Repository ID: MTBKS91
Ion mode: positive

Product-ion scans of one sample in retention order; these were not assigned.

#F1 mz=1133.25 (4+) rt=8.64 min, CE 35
1063.43 60
1067.61 107
1068.42 36
1086.82 45
1091.71 164
1093.10 393
1095.95 409
1098.50 50
1100.40 114
1105.01 83
1109.88 56
1112.79 632
1115.84 170
1120.23 999
1120.96 75
1332.32 36
1385.97 39
1398.21 51
1418.36 38
1419.11 70
1423.36 205
1435.52 82
1451.37 87
1455.31 63
1457.12 70
1460.99 587
1467.28 49
1473.03 407

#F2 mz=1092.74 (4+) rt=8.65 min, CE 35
1027.62 34
1032.07 58
1036.57 53
1049.16 47
1051.63 39
1052.90 40
1053.65 76
1056.05 132
1057.81 125
1060.36 365
1064.79 303
1343.76 49
1347.65 29
1359.08 29
1364.12 42
1364.99 40
1369.61 46
1370.44 32
1375.44 103
1376.21 60
1380.88 69
1381.61 335
1385.38 29
1400.82 34
1408.01 37
1413.58 187
1418.77 226
1419.39 999

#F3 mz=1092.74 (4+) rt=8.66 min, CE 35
1027.17 27
1031.86 36
1036.10 28
1049.08 26
1051.37 36
1053.17 87
1055.68 156
1057.35 112
1060.11 301
1064.51 319
1337.72 31
1343.55 38
1358.81 32
1364.53 69
1369.12 37
1369.85 40
1372.04 31
1374.74 34
1375.46 87
1381.19 404
1400.50 26
1401.46 27
1403.41 28
1406.97 45
1409.44 34
1413.06 190
1418.82 999
1420.16 29

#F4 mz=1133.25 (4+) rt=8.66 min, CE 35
1063.40 23
1064.60 45
1067.86 111
1084.16 28
1091.52 99
1093.40 570
1096.13 463
1097.78 43
1100.47 57
1103.92 89
1104.83 23
1105.54 28
1109.77 43
1112.93 435
1115.87 53
1120.46 999
1121.50 26
1417.33 38
1419.39 50
1423.36 398
1435.36 32
1455.07 142
1456.99 122
1457.78 359
1461.08 761
1467.14 65
1472.61 42
1473.39 73

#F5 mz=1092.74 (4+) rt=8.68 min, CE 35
1027.74 49
1032.02 37
1036.34 48
1048.74 38
1049.44 31
1051.68 36
1053.33 75
1055.89 148
1057.74 79
1059.76 75
1060.37 263
1064.71 305
1337.89 27
1347.30 30
1353.16 31
1358.70 36
1363.97 38
1364.88 48
1369.71 47
1375.57 154
1381.34 356
1407.19 46
1407.82 41
1409.85 31
1412.89 117
1413.58 132
1418.56 106
1419.17 999

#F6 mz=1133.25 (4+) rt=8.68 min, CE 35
1055.56 38
1060.43 45
1064.46 40
1067.97 51
1083.92 41
1087.82 33
1089.10 64
1091.60 106
1093.42 418
1096.02 258
1100.70 108
1103.85 54
1105.11 34
1109.90 34
1112.84 307
1115.98 141
1120.42 999
1419.16 34
1422.77 36
1423.46 186
1435.38 75
1454.88 62
1455.62 61
1457.57 293
1461.12 495
1466.93 64
1467.62 40
1473.27 73

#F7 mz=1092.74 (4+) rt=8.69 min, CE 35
1027.99 46
1032.16 46
1036.64 30
1049.23 52
1051.27 30
1053.35 94
1055.72 66
1056.32 108
1057.79 112
1060.53 317
1064.87 325
1329.39 31
1338.39 29
1343.94 28
1360.67 29
1364.96 50
1370.42 40
1375.58 112
1376.26 92
1381.11 62
1381.77 421
1385.51 28
1407.86 33
1409.99 38
1413.34 134
1414.10 96
1418.81 123
1419.52 999

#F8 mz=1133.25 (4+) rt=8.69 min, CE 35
728.40 74
991.15 138
1042.32 123
1063.39 74
1068.16 72
1083.91 198
1091.29 100
1093.26 454
1096.26 378
1099.98 124
1100.78 239
1101.56 97
1104.69 150
1109.48 139
1112.72 850
1113.59 108
1115.76 90
1119.71 228
1120.32 999
1418.99 81
1426.72 67
1435.52 99
1445.15 77
1457.20 280
1461.01 189
1466.54 199
1467.41 222
1472.90 367

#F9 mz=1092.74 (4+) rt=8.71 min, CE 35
1027.26 25
1032.08 34
1036.37 29
1048.93 58
1051.86 28
1053.35 104
1056.00 128
1057.54 114
1060.22 330
1064.61 321
1328.75 36
1337.90 47
1343.52 34
1358.87 49
1364.45 53
1369.56 53
1370.26 44
1375.60 110
1380.87 58
1381.49 382
1385.50 27
1400.40 28
1402.35 25
1407.46 59
1409.76 44
1413.44 190
1418.48 118
1419.22 999

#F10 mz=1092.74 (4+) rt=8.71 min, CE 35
1027.92 37
1032.52 34
1036.20 30
1049.56 35
1051.88 56
1053.66 103
1056.21 176
1057.86 139
1060.51 319
1064.34 36
1064.96 300
1347.76 34
1358.67 31
1359.49 32
1364.78 67
1369.65 28
1370.47 47
1375.74 152
1376.71 48
1380.80 26
1381.78 422
1385.58 31
1407.48 35
1408.23 34
1410.09 31
1413.67 206
1418.92 182
1419.58 999

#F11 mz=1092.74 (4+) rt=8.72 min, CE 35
1036.15 42
1046.80 33
1048.43 37
1051.29 45
1053.05 87
1055.58 190
1057.29 85
1059.87 333
1064.27 334
1065.13 43
1079.96 50
1328.17 42
1337.38 64
1341.83 33
1357.85 29
1363.98 53
1369.33 36
1375.02 188
1375.79 60
1380.89 548
1403.74 36
1406.83 72
1409.21 68
1412.55 54
1413.18 165
1418.10 92
1418.71 999
1419.77 36

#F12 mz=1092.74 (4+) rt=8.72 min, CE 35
1028.06 32
1029.76 25
1032.45 28
1036.78 46
1047.40 31
1049.49 46
1052.04 51
1053.76 101
1056.43 147
1057.72 57
1058.34 62
1060.81 328
1065.04 312
1343.98 39
1348.44 27
1365.16 36
1369.96 31
1376.11 105
1376.83 43
1381.77 290
1382.51 145
1401.29 30
1407.79 27
1408.59 25
1413.59 94
1414.27 130
1419.07 104
1419.80 999

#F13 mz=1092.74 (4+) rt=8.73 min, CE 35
1027.67 24
1032.06 51
1036.32 36
1048.81 46
1051.43 27
1053.38 101
1055.92 108
1057.58 134
1060.24 284
1061.04 24
1064.69 296
1291.28 24
1338.28 23
1343.68 32
1347.09 24
1359.09 28
1362.53 24
1364.64 55
1369.85 47
1375.04 35
1375.68 145
1381.40 399
1407.92 42
1409.70 25
1412.65 29
1413.33 150
1414.25 47
1419.14 999

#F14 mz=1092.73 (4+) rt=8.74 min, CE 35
1032.28 56
1036.54 45
1047.35 25
1049.40 29
1051.42 64
1053.52 100
1056.08 149
1057.70 122
1060.54 300
1064.77 239
1065.63 26
1329.74 24
1343.98 31
1348.00 36
1359.00 38
1362.50 26
1365.28 23
1369.96 57
1375.66 87
1376.30 54
1381.71 363
1407.49 30
1408.16 33
1410.02 32
1413.45 180
1414.25 49
1418.78 78
1419.44 999

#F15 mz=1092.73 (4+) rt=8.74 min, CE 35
1027.90 24
1032.46 41
1036.81 46
1045.04 26
1049.14 27
1051.84 42
1053.87 83
1056.43 122
1058.05 128
1060.75 291
1065.14 277
1338.68 23
1344.27 30
1359.12 33
1365.23 39
1370.13 32
1371.12 26
1375.96 84
1376.76 47
1381.66 196
1382.29 204
1385.80 31
1407.88 23
1410.06 24
1413.63 111
1414.43 87
1419.07 56
1419.75 999

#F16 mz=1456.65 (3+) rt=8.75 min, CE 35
1343.48 43
1347.73 29
1358.43 23
1360.60 25
1363.99 26
1366.23 30
1368.92 25
1369.72 30
1370.33 29
1372.09 30
1375.72 115
1381.12 133
1381.88 59
1386.57 26
1392.36 27
1398.14 69
1401.61 70
1403.52 41
1404.22 81
1407.47 225
1409.69 140
1412.64 94
1413.40 503
1418.42 95
1419.08 999
1440.13 38
1442.53 26
1445.69 79

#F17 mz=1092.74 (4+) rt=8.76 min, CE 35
1031.86 38
1036.34 50
1048.91 55
1050.45 24
1051.58 55
1053.30 100
1055.90 198
1057.76 114
1059.71 33
1060.31 305
1064.64 260
1337.96 29
1343.61 41
1359.00 26
1362.37 28
1364.63 39
1369.79 66
1375.65 157
1380.69 35
1381.30 240
1381.97 108
1400.94 23
1404.20 25
1407.50 71
1409.74 46
1413.38 187
1418.56 107
1419.19 999

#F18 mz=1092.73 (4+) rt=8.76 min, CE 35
1027.80 78
1031.91 78
1036.26 74
1036.92 41
1049.00 69
1051.41 46
1053.56 152
1056.26 279
1057.74 210
1060.39 407
1061.07 74
1064.81 422
1338.57 39
1343.81 55
1347.40 39
1364.90 118
1369.85 78
1370.49 54
1375.49 118
1376.22 121
1381.42 551
1382.17 168
1385.56 38
1407.85 70
1410.00 44
1413.65 308
1418.93 562
1419.62 999

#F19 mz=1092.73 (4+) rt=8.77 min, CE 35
1032.72 30
1036.75 58
1049.31 35
1051.29 26
1052.00 26
1053.65 94
1056.47 169
1058.07 105
1060.75 281
1064.92 198
1065.71 68
1321.79 24
1343.80 29
1348.01 26
1359.05 25
1365.03 43
1366.99 24
1370.43 73
1372.79 22
1376.02 81
1377.00 30
1381.56 112
1382.31 251
1407.86 31
1410.25 41
1413.95 168
1419.14 109
1419.88 999

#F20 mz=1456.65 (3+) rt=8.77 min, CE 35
1337.71 29
1343.57 24
1346.89 24
1358.23 25
1366.04 21
1368.67 22
1369.52 57
1371.85 29
1375.32 103
1380.66 27
1381.28 143
1392.31 29
1394.99 26
1398.25 43
1400.73 28
1401.55 51
1403.76 89
1407.03 143
1407.86 53
1409.53 135
1412.36 52
1413.11 455
1418.89 999
1439.49 28
1442.07 34
1445.12 22
1445.77 60

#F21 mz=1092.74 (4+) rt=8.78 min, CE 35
1023.62 46
1025.18 36
1027.88 40
1032.03 72
1036.22 28
1044.39 28
1049.12 46
1051.50 66
1053.21 121
1056.02 129
1057.63 121
1060.20 344
1064.60 334
1337.47 47
1343.66 36
1358.55 39
1364.38 47
1369.81 52
1375.03 32
1375.78 156
1381.39 383
1385.25 74
1407.45 72
1409.92 34
1413.20 228
1418.57 137
1419.18 999
1420.22 33

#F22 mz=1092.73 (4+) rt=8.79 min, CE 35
1027.95 49
1032.40 53
1036.52 44
1044.45 38
1049.22 51
1051.66 58
1053.68 81
1056.09 144
1057.95 141
1059.99 66
1060.64 285
1064.86 280
1343.72 37
1348.00 38
1359.16 52
1364.28 30
1375.52 72
1376.18 76
1381.50 371
1382.32 68
1385.80 27
1401.45 39
1407.61 57
1410.04 38
1412.93 50
1413.74 246
1418.90 330
1419.60 999

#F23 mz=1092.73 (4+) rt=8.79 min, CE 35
1025.59 58
1028.08 33
1032.14 67
1052.06 68
1053.84 111
1056.02 78
1056.62 109
1057.74 92
1058.45 140
1060.63 305
1061.54 78
1065.11 409
1082.65 33
1343.97 39
1354.21 36
1364.65 35
1365.50 63
1367.06 40
1371.02 39
1375.78 74
1376.53 98
1381.91 393
1382.85 145
1410.63 42
1413.49 113
1414.30 164
1419.31 476
1420.01 999

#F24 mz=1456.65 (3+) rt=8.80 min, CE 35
1309.87 29
1338.14 45
1341.61 28
1343.73 50
1366.18 39
1369.60 68
1371.82 34
1374.96 44
1375.79 112
1380.28 27
1381.16 123
1381.82 98
1392.45 27
1397.80 41
1398.67 44
1401.71 60
1403.95 111
1407.12 175
1407.85 103
1409.14 36
1409.90 144
1412.54 73
1413.31 572
1418.59 192
1419.21 999
1439.68 29
1442.39 29
1445.68 115

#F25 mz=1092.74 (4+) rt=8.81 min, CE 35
1018.89 28
1032.09 112
1036.78 31
1048.84 43
1051.97 51
1053.35 115
1055.81 142
1057.20 82
1057.83 82
1060.26 337
1064.61 373
1343.87 38
1347.87 35
1358.25 27
1362.39 27
1364.77 53
1365.62 27
1369.73 134
1375.26 88
1375.96 63
1380.70 31
1381.40 398
1407.32 55
1413.17 261
1413.97 32
1418.54 118
1419.18 999
1423.69 26

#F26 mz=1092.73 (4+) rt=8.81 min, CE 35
1027.76 47
1032.16 87
1036.51 53
1048.65 40
1053.55 144
1056.20 222
1057.97 164
1060.50 469
1064.85 561
1321.12 47
1353.44 43
1358.94 68
1363.16 39
1365.30 51
1369.65 47
1370.37 61
1375.78 214
1376.62 63
1381.74 633
1401.23 45
1402.26 41
1407.74 76
1409.87 48
1410.63 41
1413.29 112
1413.95 124
1419.16 999
1419.83 617

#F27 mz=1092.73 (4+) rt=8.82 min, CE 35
1032.53 57
1036.97 39
1049.39 39
1052.05 43
1053.24 25
1053.96 91
1055.74 38
1056.50 121
1057.99 96
1060.67 344
1065.09 284
1338.92 22
1344.08 29
1359.67 31
1364.96 35
1370.27 38
1375.99 98
1376.78 64
1381.61 171
1382.26 259
1401.40 26
1407.88 32
1408.56 27
1410.52 27
1414.01 170
1419.06 90
1419.81 999
1421.13 25

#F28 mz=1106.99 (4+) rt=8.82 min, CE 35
1041.86 47
1042.97 28
1045.84 37
1046.50 34
1050.67 36
1063.31 35
1065.66 101
1067.41 130
1070.21 222
1071.73 107
1074.48 469
1078.11 64
1078.80 395
1347.95 33
1362.45 46
1381.41 42
1383.54 55
1388.61 56
1394.40 158
1400.28 508
1404.43 36
1419.69 94
1425.98 52
1426.82 29
1428.68 35
1432.19 232
1437.56 490
1438.19 999

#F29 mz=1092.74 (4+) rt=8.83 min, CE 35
1003.88 29
1032.29 41
1036.28 48
1046.97 25
1048.95 48
1051.68 56
1053.24 64
1055.93 130
1057.75 122
1060.31 292
1064.62 287
1329.65 30
1332.36 25
1343.94 36
1347.82 43
1359.08 32
1363.82 25
1365.18 30
1369.91 49
1375.75 165
1381.39 439
1382.11 28
1407.51 58
1409.79 40
1412.98 75
1413.59 140
1418.62 102
1419.24 999

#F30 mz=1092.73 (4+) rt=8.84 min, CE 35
1027.83 26
1032.18 47
1036.66 39
1049.30 45
1051.55 56
1052.56 23
1053.63 70
1055.84 74
1056.47 48
1057.87 108
1060.44 283
1064.83 293
1338.44 32
1343.76 36
1347.77 26
1365.05 45
1370.26 34
1371.00 24
1375.52 56
1376.31 83
1381.19 127
1381.87 217
1407.62 46
1409.96 27
1413.12 42
1413.92 150
1418.51 28
1419.46 999
